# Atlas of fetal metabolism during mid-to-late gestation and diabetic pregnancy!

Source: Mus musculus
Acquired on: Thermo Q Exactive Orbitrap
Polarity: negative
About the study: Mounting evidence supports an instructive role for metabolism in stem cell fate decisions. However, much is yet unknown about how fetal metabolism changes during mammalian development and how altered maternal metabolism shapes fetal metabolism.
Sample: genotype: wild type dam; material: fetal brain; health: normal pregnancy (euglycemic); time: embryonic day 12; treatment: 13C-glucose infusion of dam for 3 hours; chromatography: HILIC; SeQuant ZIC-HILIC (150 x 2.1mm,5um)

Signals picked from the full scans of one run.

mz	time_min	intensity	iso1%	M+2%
386.1212	6.22	2.2e4	-	-
388.1279	6.22	1.6e4	-	-
99.0432	6.27	1.9e5	-	-
262.1275	6.27	1.6e5	11	-
73.0277	6.27	1.5e5	-	-
135.0431	6.27	1.3e5	-	-
327.1568	6.27	1.0e5	-	-
160.0956	6.27	1.0e5	-	-
185.0045	6.27	9.5e4	-	-
182.9352	6.27	8.5e4	-	-
203.1016	6.27	6.5e4	-	-
225.0358	6.27	5.9e4	-	-
410.1747	6.27	5.4e4	-	-
178.1064	6.27	4.5e4	-	-
356.1170	6.27	4.4e4	-	-
542.3248	6.27	4.1e4	-	-
195.0728	6.27	3.9e4	-	-
264.0876	6.27	3.9e4	-	-
206.1011	6.27	3.6e4	-	-
224.9969	6.27	3.2e4	-	-
334.1955	6.27	3.1e4	-	-
544.2144	6.27	3.0e4	-	-
184.9319	6.27	2.7e4	-	-
290.0669	6.27	2.7e4	-	-
405.0929	6.27	2.2e4	-	-
139.0355	6.27	2.1e4	-	-
94.9686	6.27	2.0e4	-	-
175.0589	6.27	1.9e4	-	-
97.0251	6.27	1.8e4	-	-
365.1897	6.27	1.7e4	-	-
144.1008	6.27	1.6e4	-	-
291.0631	6.27	1.6e4	-	-
236.1715	6.27	1.3e4	-	-
345.1009	6.32	1.2e5	-	-
173.0799	6.32	1.1e5	-	-
309.0439	6.32	8.7e4	-	-
236.0754	6.32	7.1e4	-	-
326.0703	6.32	4.3e4	-	-
353.0868	6.32	3.1e4	-	-
390.0945	6.32	2.7e4	-	-
259.0414	6.32	2.5e4	-	-
191.0540	6.32	2.0e4	-	-
227.1015	6.32	1.7e4	-	-
166.0594	6.32	1.7e4	-	-
160.9473	6.32	1.6e4	-	-
161.0546	6.32	1.3e4	-	-
135.0449	6.37	1.9e5	-	-
197.0199	6.37	1.6e5	-	-
278.0543	6.37	1.5e5	-	-
135.0232	6.37	1.0e5	-	-
315.0906	6.37	9.1e4	22	-
293.0469	6.37	9.0e4	-	-
296.1326	6.37	6.2e4	-	-
135.0348	6.37	5.3e4	-	-
135.0195	6.37	4.5e4	-	-
135.0492	6.37	4.1e4	-	-
157.0095	6.37	4.0e4	-	-
190.0123	6.37	3.0e4	-	-
135.0367	6.37	3.0e4	-	-
182.9732	6.37	3.0e4	-	-
94.9911	6.37	2.4e4	-	-
406.1451	6.37	1.9e4	-	-
101.0335	6.37	1.8e4	-	-
303.0558	6.43	2.0e5	-	-
271.0650	6.43	1.8e5	11	-
135.0459	6.43	1.5e5	-	-
135.0117	6.43	1.1e5	-	-
323.0764	6.43	9.3e4	-	-
140.9171	6.43	7.9e4	-	-
142.9151	6.43	7.6e4	-	-
158.9808	6.43	5.9e4	-	-
346.1148	6.43	3.1e4	-	-
332.1227	6.43	2.0e4	-	-
325.0383	6.43	2.0e4	-	-
299.0595	6.43	1.9e4	-	-
146.0801	6.48	1.9e5	-	-
192.9862	6.48	9.4e4	-	-
308.9927	6.48	8.4e4	-	-
419.0877	6.48	5.1e4	-	-
406.1255	6.48	4.0e4	-	-
309.0610	6.48	3.6e4	-	-
194.9832	6.48	3.2e4	-	-
411.0790	6.48	2.9e4	-	-
256.0572	6.48	2.6e4	-	-
252.9332	6.48	2.0e4	-	-
254.9311	6.48	1.8e4	-	-
174.0386	6.53	2.1e5	-	-
80.9149	6.53	1.5e5	-	-
316.0011	6.53	1.5e5	-	-
78.9170	6.53	1.4e5	-	-
317.9990	6.53	1.3e5	-	-
260.9782	6.53	7.8e4	-	-
214.9538	6.53	6.7e4	-	-
96.9780	6.53	6.6e4	-	-
182.9372	6.53	6.2e4	-	-
159.5403	6.53	6.1e4	-	-
254.0312	6.53	5.8e4	-	-
216.9518	6.53	5.6e4	-	-
282.1173	6.53	5.2e4	-	-
230.0698	6.53	4.8e4	-	-
